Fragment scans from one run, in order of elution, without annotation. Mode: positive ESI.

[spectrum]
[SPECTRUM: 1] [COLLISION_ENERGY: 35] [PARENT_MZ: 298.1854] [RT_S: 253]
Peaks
126.8981 / 70 | 103.0498 / 73 | 87.0436 / 100 | 70.0646 / 83

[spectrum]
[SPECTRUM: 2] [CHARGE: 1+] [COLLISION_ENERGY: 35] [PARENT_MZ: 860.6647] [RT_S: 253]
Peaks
549.0874 / 100 | 333.7860 / 93 | 294.6840 / 89 | 187.2358 / 99 | 177.1120 / 100 | 171.9079 / 66 |
133.0852 / 86

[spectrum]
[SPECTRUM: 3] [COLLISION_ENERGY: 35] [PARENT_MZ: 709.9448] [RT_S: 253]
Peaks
626.2878 / 13 | 407.1056 / 12 | 406.8241 / 12 | 262.8013 / 14 | 195.0081 / 13 | 177.1125 / 17 |
133.0864 / 58 | 89.0599 / 100 | 87.0439 / 23

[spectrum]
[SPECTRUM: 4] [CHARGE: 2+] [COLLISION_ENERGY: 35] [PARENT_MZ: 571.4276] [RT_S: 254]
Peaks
994.4614 / 24 | 969.9763 / 34 | 937.6091 / 25 | 831.6873 / 26 | 743.7451 / 25 | 683.7450 / 27 |
563.4160 / 42 | 314.0531 / 27 | 218.2807 / 23 | 201.7109 / 23 | 177.1110 / 54 | 173.4579 / 62 |
171.3648 / 18 | 162.5665 / 20 | 159.4521 / 19 | 146.9206 / 18 | 134.0886 / 19 | 133.0852 / 100 |
112.9106 / 16 | 108.9717 / 17

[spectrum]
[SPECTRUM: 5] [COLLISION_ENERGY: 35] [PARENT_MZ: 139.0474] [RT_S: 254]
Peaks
124.0991 / 61 | 123.0913 / 56 | 121.0392 / 100 | 106.8997 / 41 | 105.0640 / 35 | 105.0418 / 41 |
83.0600 / 71

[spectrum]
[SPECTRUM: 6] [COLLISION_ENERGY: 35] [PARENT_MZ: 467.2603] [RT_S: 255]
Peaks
379.1969 / 53 | 368.9800 / 27 | 368.9308 / 27 | 282.1444 / 70 | 225.1226 / 42 | 211.1111 / 29 |
197.1276 / 50 | 186.1229 / 54 | 155.0812 / 37 | 137.0753 / 32 | 89.0592 / 71 | 70.0647 / 100

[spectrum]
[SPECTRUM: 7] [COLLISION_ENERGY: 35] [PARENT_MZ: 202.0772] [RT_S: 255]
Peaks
202.0771 / 100 | 112.0753 / 7 | 105.8765 / 3 | 71.0429 / 3 | 70.0648 / 4 | 62.9081 / 3

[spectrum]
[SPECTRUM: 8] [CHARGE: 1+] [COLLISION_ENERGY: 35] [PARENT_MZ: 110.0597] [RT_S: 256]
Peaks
110.0596 / 100 | 92.0489 / 3 | 82.0646 / 4 | 67.0413 / 5 | 54.0616 / 2

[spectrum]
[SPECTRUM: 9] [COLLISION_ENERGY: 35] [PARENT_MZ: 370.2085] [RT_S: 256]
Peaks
290.1075 / 31 | 227.1268 / 100 | 165.0903 / 58 | 121.0642 / 54 | 89.8764 / 32 | 89.0594 / 35 |
71.0852 / 36 | 70.0649 / 57

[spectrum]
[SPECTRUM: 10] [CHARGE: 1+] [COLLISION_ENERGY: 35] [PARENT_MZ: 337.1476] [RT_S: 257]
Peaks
337.1477 / 100 | 298.7856 / 19 | 261.8412 / 21 | 246.8523 / 23 | 100.1399 / 19

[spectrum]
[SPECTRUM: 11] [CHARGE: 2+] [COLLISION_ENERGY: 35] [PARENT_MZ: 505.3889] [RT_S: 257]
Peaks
901.6436 / 19 | 652.4108 / 19 | 567.6449 / 16 | 547.3293 / 29 | 507.6633 / 15 | 445.0306 / 14 |
433.2785 / 14 | 432.9727 / 16 | 362.2224 / 17 | 341.3391 / 14 | 302.5707 / 17 | 252.0302 / 15 |
240.6522 / 14 | 235.6059 / 14 | 221.1374 / 33 | 220.1835 / 16 | 199.1248 / 22 | 194.5829 / 14 |
181.5804 / 15 | 177.1115 / 34 | 173.4627 / 29 | 167.4048 / 15 | 158.9222 / 13 | 156.8461 / 14 |
144.8295 / 11 | 140.9459 / 10 | 133.0854 / 100 | 132.4115 / 10 | 123.1631 / 10 | 110.2874 / 12 |
109.1353 / 9 | 108.8311 / 10 | 99.2666 / 9

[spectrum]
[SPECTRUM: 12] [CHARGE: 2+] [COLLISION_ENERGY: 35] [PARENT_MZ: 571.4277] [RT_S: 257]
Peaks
1133.8362 / 18 | 985.8987 / 16 | 931.7024 / 13 | 821.6930 / 16 | 795.8045 / 15 | 523.0231 / 14 |
428.7646 / 19 | 358.4173 / 14 | 236.3051 / 12 | 208.9208 / 13 | 192.0450 / 16 | 177.1114 / 34 |
176.0405 / 13 | 173.4656 / 52 | 173.4561 / 100 | 153.0964 / 11 | 150.0933 / 11 | 135.9648 / 11 |
134.0883 / 14 | 133.0853 / 62 | 124.7970 / 10 | 124.5976 / 9 | 114.1877 / 8

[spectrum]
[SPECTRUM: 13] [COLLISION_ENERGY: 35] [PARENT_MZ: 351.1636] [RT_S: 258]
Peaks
351.1633 / 100 | 286.5411 / 10 | 173.4614 / 66 | 107.4279 / 9 | 76.6198 / 9 | 73.3260 / 8 |
71.7478 / 9

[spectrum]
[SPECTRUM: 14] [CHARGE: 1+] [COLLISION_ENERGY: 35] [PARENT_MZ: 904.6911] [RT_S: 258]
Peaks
355.0999 / 82 | 287.7725 / 68 | 219.8727 / 73 | 183.0224 / 64 | 171.1360 / 58 | 133.0852 / 100 |
103.0049 / 40 | 95.0665 / 47

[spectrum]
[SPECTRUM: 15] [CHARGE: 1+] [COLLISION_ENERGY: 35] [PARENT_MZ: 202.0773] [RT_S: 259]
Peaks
202.0770 / 100 | 161.1963 / 3 | 102.0911 / 5 | 55.8914 / 3

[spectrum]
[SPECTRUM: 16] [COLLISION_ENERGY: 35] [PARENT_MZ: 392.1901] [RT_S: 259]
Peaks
392.1903 / 100 | 362.1103 / 17 | 312.8306 / 18 | 166.9017 / 17 | 100.9942 / 16 | 91.0124 / 18 |
89.0592 / 16 | 72.9121 / 17 | 63.0799 / 15

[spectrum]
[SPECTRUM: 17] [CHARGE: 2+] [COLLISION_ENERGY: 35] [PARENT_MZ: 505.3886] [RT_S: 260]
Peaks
635.3892 / 14 | 630.6510 / 13 | 547.3299 / 15 | 455.9907 / 12 | 362.7235 / 14 | 362.2212 / 14 |
352.5935 / 11 | 342.9266 / 12 | 261.8652 / 9 | 221.1376 / 16 | 208.8473 / 10 | 199.1248 / 15 |
177.1113 / 42 | 173.4661 / 23 | 173.4571 / 100 | 157.3500 / 8 | 156.1728 / 9 | 155.4028 / 9 |
146.9022 / 9 | 139.2129 / 8 | 135.3232 / 9 | 133.0853 / 67 | 121.4855 / 8

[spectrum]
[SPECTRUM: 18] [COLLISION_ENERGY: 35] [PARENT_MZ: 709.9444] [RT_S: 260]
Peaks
664.4596 / 28 | 631.8196 / 14 | 555.0761 / 15 | 539.3377 / 13 | 496.2702 / 16 | 339.3597 / 14 |
271.7765 / 13 | 256.8925 / 16 | 224.2643 / 13 | 221.1383 / 13 | 177.1124 / 27 | 133.0864 / 60 |
90.9200 / 12 | 89.0599 / 100 | 87.0441 / 27

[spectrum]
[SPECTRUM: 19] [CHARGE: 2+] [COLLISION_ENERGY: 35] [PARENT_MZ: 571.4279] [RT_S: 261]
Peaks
1141.9016 / 14 | 1138.5040 / 15 | 1036.1465 / 14 | 801.0838 / 16 | 541.3279 / 13 | 532.0907 / 13 |
522.1889 / 14 | 466.4311 / 14 | 457.3881 / 13 | 340.0327 / 11 | 309.1892 / 14 | 264.5775 / 12 |
250.4366 / 12 | 245.9260 / 11 | 226.4916 / 12 | 221.6396 / 17 | 221.1377 / 24 | 191.3381 / 13 |
188.4141 / 11 | 177.1115 / 38 | 173.4621 / 100 | 173.4512 / 25 | 168.1084 / 11 | 164.8102 / 12 |
164.3747 / 12 | 162.2842 / 12 | 140.6724 / 12 | 139.5384 / 12 | 133.0853 / 71 | 129.1426 / 9 |
127.3758 / 10 | 127.3515 / 10 | 124.9342 / 8 | 124.6708 / 8 | 108.3771 / 8

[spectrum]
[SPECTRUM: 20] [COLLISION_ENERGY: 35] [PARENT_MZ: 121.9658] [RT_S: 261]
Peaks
118.1527 / 72 | 93.0569 / 100

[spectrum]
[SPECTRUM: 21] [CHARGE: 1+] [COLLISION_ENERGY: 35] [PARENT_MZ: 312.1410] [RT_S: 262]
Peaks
312.1405 / 100 | 287.2839 / 2 | 273.2969 / 2 | 152.0311 / 2 | 109.0332 / 1 | 88.1043 / 1 |
86.0959 / 3 | 75.0965 / 1

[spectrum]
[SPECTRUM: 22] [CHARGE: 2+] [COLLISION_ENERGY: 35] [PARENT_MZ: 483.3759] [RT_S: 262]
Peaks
500.9946 / 39 | 426.9995 / 36 | 361.5292 / 39 | 266.9355 / 40 | 262.0406 / 31 | 255.1618 / 34 |
237.2859 / 44 | 226.9758 / 37 | 222.8271 / 30 | 197.0617 / 31 | 173.4614 / 100 | 170.9775 / 30 |
170.4292 / 31 | 152.6022 / 28 | 147.5006 / 30 | 144.5809 / 28 | 136.2166 / 27 | 134.0540 / 31 |
133.0853 / 70 | 125.0103 / 28 | 124.8383 / 30 | 123.3461 / 25 | 110.3081 / 28 | 104.7719 / 22 |
101.5204 / 19 | 100.0865 / 62 | 97.0208 / 19

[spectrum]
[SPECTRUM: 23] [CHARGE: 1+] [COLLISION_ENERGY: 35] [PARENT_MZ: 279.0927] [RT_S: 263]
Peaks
269.8491 / 37 | 268.7744 / 37 | 263.1125 / 84 | 236.1017 / 100 | 208.1073 / 40 | 130.9390 / 45 |
129.0651 / 66 | 84.0440 / 80 | 70.0648 / 66

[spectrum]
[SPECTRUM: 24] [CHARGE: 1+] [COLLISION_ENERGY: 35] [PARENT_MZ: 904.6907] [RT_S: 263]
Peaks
667.3329 / 90 | 617.3914 / 75 | 502.0836 / 84 | 282.3377 / 77 | 219.8054 / 80 | 209.1819 / 80 |
153.9406 / 54 | 152.1789 / 57 | 136.1214 / 60 | 133.0853 / 100 | 114.8410 / 53 | 107.0641 / 45 |
100.0864 / 49

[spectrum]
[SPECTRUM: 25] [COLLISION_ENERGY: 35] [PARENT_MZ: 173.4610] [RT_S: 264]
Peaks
173.4613 / 100 | 131.0113 / 11 | 105.1208 / 9 | 84.6713 / 10 | 82.2717 / 9 | 79.7800 / 9 |
79.5790 / 11 | 72.7094 / 14 | 62.8030 / 10 | 50.7866 / 10

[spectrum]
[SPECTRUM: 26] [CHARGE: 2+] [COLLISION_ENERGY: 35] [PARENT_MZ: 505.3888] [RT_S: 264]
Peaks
990.8563 / 13 | 896.6458 / 12 | 424.1678 / 14 | 395.6498 / 10 | 385.4659 / 10 | 362.2206 / 22 |
322.6375 / 11 | 265.1629 / 10 | 262.8629 / 10 | 253.5045 / 12 | 221.1389 / 10 | 209.6160 / 10 |
194.1889 / 12 | 185.2276 / 10 | 177.1116 / 34 | 173.4606 / 100 | 171.9321 / 10 | 170.7532 / 9 |
143.5533 / 8 | 140.0837 / 7 | 133.0854 / 61 | 131.2321 / 8 | 128.7647 / 7 | 127.2479 / 7 |
118.8662 / 7 | 105.3631 / 8 | 104.2455 / 6 | 101.7205 / 7 | 100.0864 / 7

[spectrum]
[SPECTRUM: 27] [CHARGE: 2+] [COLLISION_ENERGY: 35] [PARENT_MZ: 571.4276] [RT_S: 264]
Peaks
994.3700 / 15 | 905.7000 / 17 | 891.6924 / 17 | 860.7106 / 15 | 563.4164 / 20 | 447.5825 / 14 |
356.8042 / 15 | 307.3293 / 14 | 283.9266 / 12 | 210.5210 / 13 | 182.7862 / 11 | 177.1115 / 25 |
173.4657 / 56 | 173.4560 / 100 | 143.1635 / 10 | 142.0073 / 10 | 139.1328 / 9 | 134.7471 / 9 |
134.0444 / 10 | 133.0853 / 65 | 123.6466 / 9 | 117.0907 / 9 | 113.7741 / 8 | 112.6701 / 10 |
111.9012 / 8 | 110.8997 / 9

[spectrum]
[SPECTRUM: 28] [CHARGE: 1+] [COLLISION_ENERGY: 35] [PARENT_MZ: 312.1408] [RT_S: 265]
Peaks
312.1409 / 100 | 208.0588 / 5 | 161.0274 / 4 | 160.7974 / 4 | 72.9243 / 4

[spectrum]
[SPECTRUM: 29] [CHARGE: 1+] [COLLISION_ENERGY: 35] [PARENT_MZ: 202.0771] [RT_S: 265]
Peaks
202.0770 / 100 | 150.1086 / 4 | 96.9307 / 3 | 95.9330 / 4 | 53.9557 / 3

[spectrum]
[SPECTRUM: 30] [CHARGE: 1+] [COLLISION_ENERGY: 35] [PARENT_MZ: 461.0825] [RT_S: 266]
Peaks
299.7885 / 8 | 288.8094 / 7 | 282.9558 / 8 | 281.0670 / 34 | 208.0108 / 8 | 164.0062 / 32 |
162.0079 / 20 | 152.0067 / 7 | 100.0865 / 100 | 86.9523 / 7

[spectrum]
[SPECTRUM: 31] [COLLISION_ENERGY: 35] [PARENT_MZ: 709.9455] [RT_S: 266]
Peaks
608.3926 / 13 | 525.6004 / 12 | 467.6530 / 16 | 445.2565 / 12 | 326.3962 / 13 | 177.1129 / 31 |
133.0864 / 57 | 133.0812 / 19 | 100.0870 / 18 | 89.0599 / 100 | 87.0441 / 20

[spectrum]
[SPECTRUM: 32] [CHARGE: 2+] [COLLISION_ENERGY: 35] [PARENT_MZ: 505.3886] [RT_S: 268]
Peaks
970.8534 / 20 | 895.1445 / 21 | 709.5503 / 20 | 635.6208 / 20 | 613.9802 / 18 | 608.3803 / 22 |
547.3307 / 24 | 483.8816 / 20 | 459.2800 / 23 | 375.1560 / 17 | 362.2214 / 54 | 243.1506 / 23 |
231.0906 / 15 | 221.1374 / 19 | 211.5077 / 18 | 211.0762 / 17 | 177.1110 / 38 | 173.4646 / 88 |
173.4549 / 74 | 152.1700 / 13 | 144.2674 / 15 | 133.0851 / 100 | 117.9711 / 11 | 112.3422 / 10 |
110.7798 / 10 | 105.0351 / 11 | 101.9392 / 11 | 100.0868 / 11

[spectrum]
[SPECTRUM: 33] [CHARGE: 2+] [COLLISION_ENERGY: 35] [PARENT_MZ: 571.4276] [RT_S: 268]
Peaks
1135.9191 / 14 | 1011.7700 / 14 | 690.5133 / 14 | 651.1567 / 17 | 621.4487 / 16 | 563.4131 / 19 |
472.5782 / 15 | 439.1274 / 15 | 396.3718 / 15 | 340.2677 / 13 | 313.8041 / 12 | 229.6507 / 14 |
198.6667 / 11 | 198.5364 / 14 | 195.7032 / 12 | 194.1064 / 13 | 185.8690 / 13 | 185.1084 / 11 |
177.1116 / 28 | 174.7705 / 12 | 173.4579 / 25 | 173.3128 / 12 | 153.8687 / 12 | 147.3772 / 15 |
147.3694 / 16 | 147.3598 / 28 | 147.3490 / 25 | 147.3410 / 12 | 147.3316 / 12 | 140.5306 / 11 |
136.8335 / 11 | 133.0853 / 100 | 122.0241 / 9 | 116.9134 / 10 | 109.8438 / 8

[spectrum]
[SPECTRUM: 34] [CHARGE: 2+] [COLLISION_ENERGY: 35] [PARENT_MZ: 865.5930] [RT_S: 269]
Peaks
1118.5189 / 10 | 1110.8843 / 8 | 1027.9408 / 8 | 777.2812 / 9 | 355.4433 / 8 | 247.5126 / 7 |
236.2406 / 7 | 194.4394 / 6 | 173.4593 / 100 | 152.6346 / 7 | 144.9513 / 5

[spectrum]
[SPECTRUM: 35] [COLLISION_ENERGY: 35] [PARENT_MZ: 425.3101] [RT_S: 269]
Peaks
407.8223 / 93 | 370.0284 / 79 | 260.8441 / 100 | 159.8622 / 87 | 95.8708 / 82 | 90.0508 / 81

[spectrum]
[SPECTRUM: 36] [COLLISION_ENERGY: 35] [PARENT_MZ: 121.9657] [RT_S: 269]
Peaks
106.9928 / 55 | 82.8703 / 53 | 80.0490 / 100 | 54.0366 / 62

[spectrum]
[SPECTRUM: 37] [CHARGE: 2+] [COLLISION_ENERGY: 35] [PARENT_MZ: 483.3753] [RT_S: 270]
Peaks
578.6664 / 28 | 353.2162 / 24 | 349.2658 / 24 | 314.1293 / 25 | 283.1738 / 37 | 272.7872 / 21 |
221.5133 / 24 | 212.3368 / 24 | 177.1110 / 50 | 173.4652 / 82 | 173.4554 / 100 | 159.5587 / 16 |
155.4516 / 16 | 133.2177 / 15 | 133.0854 / 74 | 132.9788 / 17 | 123.7810 / 20 | 110.1652 / 12 |
103.2768 / 16

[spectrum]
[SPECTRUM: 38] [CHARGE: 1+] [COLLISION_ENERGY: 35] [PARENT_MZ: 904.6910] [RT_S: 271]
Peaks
720.1613 / 93 | 388.9601 / 85 | 331.7899 / 92 | 254.1860 / 89 | 232.8539 / 100 | 213.7789 / 82 |
190.0702 / 87 | 163.8030 / 74 | 133.0852 / 84 | 102.9774 / 50 | 97.9687 / 44

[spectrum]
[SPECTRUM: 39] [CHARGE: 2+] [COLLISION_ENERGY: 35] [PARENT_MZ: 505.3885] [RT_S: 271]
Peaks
452.1781 / 12 | 424.0284 / 11 | 401.9778 / 10 | 362.2212 / 12 | 323.6789 / 12 | 251.1719 / 9 |
221.1377 / 17 | 186.3280 / 10 | 177.1114 / 32 | 173.4659 / 27 | 173.4568 / 100 | 161.7421 / 10 |
155.0983 / 10 | 154.7300 / 9 | 146.8110 / 9 | 140.1143 / 8 | 133.3356 / 8 | 133.0854 / 52 |
126.0855 / 8 | 119.8914 / 7 | 113.7481 / 7 | 109.5374 / 6 | 109.5324 / 6 | 102.0675 / 6

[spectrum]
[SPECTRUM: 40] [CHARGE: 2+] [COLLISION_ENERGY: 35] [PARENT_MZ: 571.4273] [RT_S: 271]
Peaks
631.1742 / 21 | 563.4201 / 24 | 346.4958 / 19 | 316.8110 / 19 | 221.1374 / 25 | 211.9096 / 18 |
207.6371 / 16 | 191.6541 / 18 | 177.1114 / 61 | 173.4628 / 34 | 173.4558 / 18 | 148.6751 / 14 |
147.3650 / 21 | 147.3559 / 37 | 147.3454 / 24 | 147.3366 / 17 | 143.2480 / 14 | 136.9544 / 13 |
133.0854 / 100 | 129.1803 / 16 | 128.7545 / 13 | 119.8512 / 12 | 117.0904 / 21 | 115.1870 / 12 |
114.8971 / 13 | 114.4068 / 14 | 113.8865 / 12 | 112.0273 / 13 | 109.8712 / 11 | 109.7403 / 14 |
108.5055 / 12

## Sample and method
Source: Homo sapiens
MS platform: Obitrap ID-X Tribrid
Study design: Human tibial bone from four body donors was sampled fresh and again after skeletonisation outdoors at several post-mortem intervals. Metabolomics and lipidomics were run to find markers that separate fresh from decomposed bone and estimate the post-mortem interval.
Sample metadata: time: 834 days post-mortem; decomposition stage: Skeletonised; method: HILIC, positive ESI, metabolomics; material: tibial bone; clinical group: deceased body donor
Title: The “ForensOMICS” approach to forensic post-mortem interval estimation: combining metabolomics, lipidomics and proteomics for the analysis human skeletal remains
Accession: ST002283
